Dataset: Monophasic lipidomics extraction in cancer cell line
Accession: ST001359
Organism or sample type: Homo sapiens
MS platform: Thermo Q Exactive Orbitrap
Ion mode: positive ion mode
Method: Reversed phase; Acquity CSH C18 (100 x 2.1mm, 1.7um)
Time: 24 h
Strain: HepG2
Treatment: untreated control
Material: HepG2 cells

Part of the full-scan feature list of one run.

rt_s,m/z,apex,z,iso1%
502,780.4935,1.0e6,-,-
502,819.6059,6.9e5,-,-
502,773.1399,6.8e5,2,140
502,937.5747,5.3e5,-,-
502,811.1939,4.4e5,-,-
502,665.4979,3.1e5,-,-
502,540.5346,3.0e5,-,-
503,864.5745,3.7e6,1,50
503,1014.6380,2.4e6,1,67
503,1040.6569,1.6e6,1,57
503,960.6957,8.4e5,1,58
503,923.6616,3.2e5,-,-
503,976.4422,3.1e5,-,-
504,906.6514,5.5e6,1,57
504,630.5097,2.1e6,1,50
504,848.6174,1.8e6,1,52
504,934.6812,1.5e6,1,48
504,762.5642,1.4e6,1,58
504,928.6355,1.3e6,-,-
504,888.6429,8.3e5,-,-
504,536.5035,8.1e5,1,33
504,392.2877,7.6e5,-,-
504,884.4785,7.5e5,1,52
504,724.5266,6.0e5,1,40
504,564.5344,5.1e5,-,-
504,338.3418,5.0e5,-,-
504,265.1434,3.5e5,-,-
505,768.5908,3.6e6,1,53
505,776.5187,2.3e6,1,43
505,280.1624,2.1e6,-,-
505,804.6138,1.4e6,1,72
505,860.5414,1.2e6,1,67
505,746.5155,9.4e5,-,-
505,841.5769,8.4e5,1,55
505,554.5158,7.3e5,-,-
505,807.6346,7.0e5,1,53
505,613.5210,5.3e5,1,51
505,854.6382,4.9e5,1,71
505,841.6444,4.4e5,1,77
506,744.5904,5.6e6,1,49
506,704.5598,3.8e6,1,46
506,836.5421,3.5e6,1,51
506,788.5186,2.8e6,1,49
506,743.5754,2.0e6,-,-
506,354.2851,9.6e5,1,18
506,802.5617,6.2e5,-,-
506,766.6123,5.0e5,-,-
506,853.6393,4.2e5,-,-
506,482.4053,2.9e5,-,-
506,626.5247,2.7e5,-,-
507,522.5978,1.7e6,1,42
507,858.5261,5.2e5,-,-
507,380.2796,5.0e5,1,26
507,301.1411,4.5e5,-,-
507,538.5209,4.3e5,1,48
507,908.4749,4.1e5,-,-
507,896.4816,3.6e5,-,-
507,424.3639,2.8e5,-,-
507,438.3791,2.6e5,-,-
507,804.4938,2.5e5,-,-
507,904.5929,2.4e5,-,-
508,366.2640,1.7e6,1,23
508,478.3896,9.4e5,1,35
508,919.6105,4.9e5,-,-
508,643.5672,4.2e5,-,-
509,391.2845,2.9e6,-,-
509,820.6194,1.2e6,-,-
509,703.5741,1.2e6,-,-
509,912.6443,4.7e5,-,-
509,281.1653,2.9e5,-,-
509,329.0052,2.5e5,-,-
510,886.6325,2.5e6,1,54
510,656.5260,1.9e6,1,39
510,920.6211,1.7e6,1,72
510,714.5873,1.3e6,-,-
510,655.5684,1.3e6,1,42
510,915.5978,1.0e6,1,67
510,928.5387,1.0e6,-,-
510,826.5559,7.4e5,-,-
510,563.5050,3.3e5,-,-
511,976.6830,3.2e6,1,53
511,730.5750,2.2e6,-,-
511,907.7032,1.3e6,-,-
511,990.6987,1.1e6,1,73
511,674.5141,7.7e5,-,-
511,341.3049,7.3e5,-,-
512,724.5278,2.2e6,1,57
512,785.0018,1.2e6,-,-
512,885.7034,7.0e5,-,-
512,647.5597,6.3e5,-,-
512,605.3094,5.9e5,-,-
513,785.1645,2.3e6,3,82
513,871.6873,1.1e6,1,54
513,783.9859,8.1e5,-,-
513,780.6364,6.2e5,-,-
513,852.5743,6.0e5,-,-
513,828.6263,1.0e6,-,-
513,822.5359,9.3e5,1,59
513,856.5813,9.1e5,-,-
513,915.7136,9.0e5,1,75
